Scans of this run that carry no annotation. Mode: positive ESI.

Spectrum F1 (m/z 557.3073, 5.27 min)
557.3086: 10000
521.1856: 632
333.3172: 592
304.2534: 1102
215.0031: 976
214.9772: 4368
205.1270: 550
98.9382: 547
51.9772: 682

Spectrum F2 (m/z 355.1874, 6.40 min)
355.1873: 10000
349.0743: 260
340.1502: 291
326.9104: 271
308.8987: 1305
258.8613: 276
164.0491: 246

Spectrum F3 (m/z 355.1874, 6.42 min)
355.1876: 10000
308.8994: 1272
208.7579: 326
171.9199: 363
97.9764: 298
57.0528: 323

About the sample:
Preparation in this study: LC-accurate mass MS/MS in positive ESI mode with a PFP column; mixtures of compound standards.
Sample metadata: method: positive ESI, PFP column; run type: standard; material: mixture of reference compounds (metabolites and exposome chemicals)
Study: 2022 CASMI Contest - Raw Data
